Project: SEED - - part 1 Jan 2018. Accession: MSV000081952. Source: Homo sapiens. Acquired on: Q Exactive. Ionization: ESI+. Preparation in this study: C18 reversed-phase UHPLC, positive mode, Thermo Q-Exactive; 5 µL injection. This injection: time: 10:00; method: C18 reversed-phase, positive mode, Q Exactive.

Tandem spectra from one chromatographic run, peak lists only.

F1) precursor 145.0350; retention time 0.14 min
84.9598 (100), 122.0192 (56), 102.9702 (27), 120.9808 (15), 97.0077 (5), 56.9652 (5), 121.9661 (4), 99.0441 (2), 134.0122 (2)

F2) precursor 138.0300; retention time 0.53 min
128.9507 (100), 55.9349 (84), 56.9652 (77), 114.9709 (25), 88.9685 (16), 113.9638 (13), 95.0493 (12), 131.9743 (12), 82.0653 (9), 100.0758 (8)

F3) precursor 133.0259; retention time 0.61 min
72.9374 (100), 86.0965 (66), 113.9637 (55), 90.9476 (47), 122.0191 (32), 99.0032 (19), 110.0124 (16), 108.9582 (15), 111.0441 (8), 56.9653 (7)

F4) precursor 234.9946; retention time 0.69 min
131.0018 (100), 112.9908 (70), 225.0106 (64), 56.9652 (61), 193.9300 (47), 211.9414 (45), 188.9247 (26), 131.9742 (24), 206.9999 (21), 149.0124 (13)

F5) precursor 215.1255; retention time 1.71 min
215.1255 (100), 84.9598 (13), 176.9383 (8), 145.0656 (6), 164.9093 (5)

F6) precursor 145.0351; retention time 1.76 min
84.9598 (100), 122.0192 (69), 102.9702 (28), 120.9808 (17), 86.0965 (9), 97.0076 (6), 128.1071 (6), 121.9662 (4), 56.9652 (4), 85.9632 (3)

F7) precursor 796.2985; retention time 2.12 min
126.0549 (100), 168.0655 (72), 318.1183 (58), 138.0552 (39), 228.0868 (26), 108.0443 (21), 84.0445 (14), 98.0599 (7), 186.0759 (6), 109.0284 (5)

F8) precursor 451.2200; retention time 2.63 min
451.2144 (100), 393.2091 (25), 394.2177 (4), 104.8627 (2), 86.0969 (2), 68.0190 (2), 62.9353 (2)

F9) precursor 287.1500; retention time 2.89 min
72.0810 (100), 86.0963 (99), 84.9601 (66), 222.8976 (52), 74.0519 (45), 72.0634 (41), 50.9227 (38)

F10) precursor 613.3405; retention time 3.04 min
613.3407 (100), 70.0654 (26), 302.1508 (10), 211.2290 (3), 158.1009 (3), 302.9749 (3), 202.9163 (3), 229.8057 (3), 605.6630 (3), 321.2536 (3)

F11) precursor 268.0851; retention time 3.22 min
245.0695 (100), 263.0800 (53), 227.0590 (47), 171.0329 (6), 189.0433 (6), 209.0482 (5), 246.0729 (3), 264.0827 (3), 268.0849 (3)

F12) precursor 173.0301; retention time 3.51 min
150.0141 (100), 122.0192 (65), 148.9771 (24), 132.0036 (16), 149.9406 (15), 99.0033 (10), 130.9665 (8), 125.9611 (7), 90.9033 (5), 131.9298 (5)

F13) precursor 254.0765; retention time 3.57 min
231.0606 (100), 254.0778 (44), 207.0334 (16), 105.0699 (15), 187.0701 (7), 99.0032 (4), 225.0446 (3), 214.0598 (3), 56.9651 (3), 91.0544 (3)

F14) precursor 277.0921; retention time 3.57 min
231.0607 (100), 254.0761 (48), 207.0333 (17), 225.0437 (10), 105.0700 (7), 187.0710 (4), 232.0643 (4), 99.0033 (3), 107.0861 (3), 133.0644 (2)

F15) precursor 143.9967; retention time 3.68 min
79.0180 (100), 84.9598 (95), 88.0232 (75), 122.0192 (40), 102.9702 (26), 56.9652 (18), 120.9808 (14), 70.0128 (11), 120.0236 (8), 121.9660 (7)

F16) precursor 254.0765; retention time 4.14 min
254.0762 (100), 133.0648 (61), 231.0608 (43), 236.0670 (7), 122.0191 (6), 213.0343 (5), 235.8573 (4), 152.0203 (4), 56.0297 (3)

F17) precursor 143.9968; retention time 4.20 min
79.0180 (100), 88.0232 (69), 84.9598 (53), 122.0192 (25), 56.9652 (15), 102.9702 (13), 70.0128 (13), 120.9808 (8), 121.9661 (7), 97.0284 (4)

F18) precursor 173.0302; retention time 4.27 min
150.0143 (100), 122.0193 (62), 148.9770 (17), 132.0036 (14), 149.9407 (11), 99.0034 (10), 130.9667 (6), 125.9610 (5), 90.9035 (3), 131.9296 (3)

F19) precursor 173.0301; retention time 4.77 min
150.0143 (100), 122.0193 (57), 132.0035 (17), 149.9406 (12), 99.0033 (10), 148.9771 (10), 130.9664 (4), 125.9614 (4), 90.9033 (3), 131.9296 (3)

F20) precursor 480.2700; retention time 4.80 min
437.2278 (100), 357.2605 (76), 480.2729 (40), 332.0795 (5), 87.0675 (5)

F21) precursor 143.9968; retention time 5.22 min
79.0181 (100), 88.0232 (70), 84.9598 (27), 121.9661 (22), 56.9653 (13), 122.0192 (13), 70.0129 (12), 102.9702 (8), 97.0284 (4), 120.9808 (4)

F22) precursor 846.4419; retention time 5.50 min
119.0856 (100), 135.0804 (28), 415.2114 (14), 281.1382 (4), 107.0855 (4), 120.0888 (4), 69.0337 (3), 147.0650 (3), 129.0544 (3)

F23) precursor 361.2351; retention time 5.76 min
361.2349 (100), 163.0755 (13), 129.0186 (5), 185.0814 (4)

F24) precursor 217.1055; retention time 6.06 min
217.1048 (100), 176.9720 (23), 59.0496 (21), 153.9369 (21), 194.9829 (11), 141.0544 (7), 166.8056 (5), 109.0286 (5), 204.8641 (5), 128.9507 (4)

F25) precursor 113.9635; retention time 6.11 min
71.0294 (100), 80.0345 (31), 72.9374 (27), 90.9477 (16), 90.0007 (15), 99.0060 (13), 91.0008 (9), 100.0058 (7), 100.0242 (5), 113.9636 (4)

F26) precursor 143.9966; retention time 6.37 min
79.0180 (100), 88.0231 (68), 121.9661 (23), 56.9652 (13), 70.0128 (11), 84.9598 (10), 122.0191 (4), 97.0284 (4), 62.9294 (3), 102.9702 (3)

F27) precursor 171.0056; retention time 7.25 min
150.0144 (100), 122.0192 (76), 149.9402 (72), 90.9033 (33), 132.0038 (12), 131.9297 (12), 155.9748 (11), 125.9640 (10), 88.0393 (8), 99.0033 (7)

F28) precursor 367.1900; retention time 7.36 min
303.1455 (100), 189.0057 (78), 174.9898 (77), 321.1575 (68), 173.0107 (64), 177.0053 (52), 116.9720 (45), 339.1679 (37), 187.0264 (25), 145.0159 (24)

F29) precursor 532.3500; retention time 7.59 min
375.1734 (100), 431.2318 (27), 319.1089 (19), 263.0487 (12), 57.0704 (11), 532.3514 (11), 376.1728 (10), 487.2907 (9), 339.9872 (9), 275.7119 (8)

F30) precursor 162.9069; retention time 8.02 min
105.0335 (100), 131.9741 (4), 121.0758 (4), 116.9715 (4), 113.9637 (4), 122.0837 (3), 122.0715 (3), 117.9791 (3), 112.9662 (3), 118.8752 (3)

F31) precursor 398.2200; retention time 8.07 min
115.9641 (100), 133.9746 (48), 333.8247 (23), 191.0004 (11), 333.1735 (11), 334.8257 (9), 175.0057 (9), 334.1738 (8), 179.0011 (8), 351.1869 (7)

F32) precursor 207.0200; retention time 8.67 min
115.9640 (100), 133.9746 (45), 184.0014 (14), 165.1134 (14), 165.9911 (8), 156.9908 (6), 124.0868 (4), 116.9720 (4), 148.0865 (4), 166.0977 (4)

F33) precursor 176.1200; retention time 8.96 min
176.1179 (100), 153.9367 (33), 135.9265 (18), 135.0917 (8), 134.0712 (6), 158.0718 (5), 135.0665 (4), 148.0868 (4), 94.8999 (3), 62.0484 (3)

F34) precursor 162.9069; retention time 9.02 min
105.0335 (100), 122.0713 (35), 121.0760 (12), 136.0870 (12), 123.0787 (11), 122.0838 (10), 113.9633 (7), 145.0753 (7), 146.0710 (6), 135.0910 (6)

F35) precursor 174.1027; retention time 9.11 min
174.1024 (100), 151.9402 (76), 133.9294 (21), 92.9040 (9), 149.9400 (7), 158.0715 (7), 169.9504 (6), 133.0759 (5), 158.9032 (5), 116.9709 (5)

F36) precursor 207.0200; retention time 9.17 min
115.9640 (100), 133.9747 (47), 165.1134 (26), 184.0014 (14), 148.0870 (12), 166.0972 (11), 124.0868 (11), 165.9909 (7), 83.0602 (6), 156.9907 (4)

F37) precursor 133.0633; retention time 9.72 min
89.0019 (100), 98.0073 (74), 133.0634 (63), 117.9594 (25), 86.0964 (20), 90.0008 (19), 65.0264 (18), 88.0042 (8), 99.0059 (7), 118.9672 (7)

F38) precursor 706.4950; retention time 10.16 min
495.2655 (100), 439.2048 (43), 607.3887 (42), 551.3272 (37), 383.1417 (28), 57.0703 (10), 663.4495 (10), 496.2676 (7), 494.9741 (6), 248.1138 (6)

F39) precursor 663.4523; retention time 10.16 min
495.2659 (100), 439.2034 (92), 383.1398 (73), 551.3255 (49), 327.0778 (49), 57.0703 (40), 607.3862 (25), 496.2681 (13), 440.2061 (11), 316.6612 (7)

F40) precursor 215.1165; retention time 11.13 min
173.0824 (100), 174.0898 (87), 132.0557 (38), 133.0633 (30), 188.1058 (24), 150.1032 (11), 123.0796 (8), 92.0367 (8), 135.9747 (7), 137.9659 (7)

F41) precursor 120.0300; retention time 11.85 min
113.9637 (100), 88.0042 (71), 97.0096 (53), 117.9595 (42), 89.0021 (31), 98.0075 (29), 85.0068 (28), 115.9639 (25), 72.9374 (24), 78.9306 (9)

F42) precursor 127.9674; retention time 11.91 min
85.0069 (100), 94.0121 (18), 104.9516 (12), 67.9352 (7), 84.0097 (6), 86.9412 (5), 118.9673 (5), 85.0397 (4), 59.0609 (4), 116.9717 (3)

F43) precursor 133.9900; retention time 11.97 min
90.0007 (100), 99.0060 (77), 89.0020 (32), 91.0006 (29), 100.0058 (25), 98.0073 (23), 119.9573 (22), 101.0111 (15), 90.0196 (13), 117.9595 (9)

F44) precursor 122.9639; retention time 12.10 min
79.0180 (100), 88.0231 (36), 56.9652 (29), 70.0128 (17)
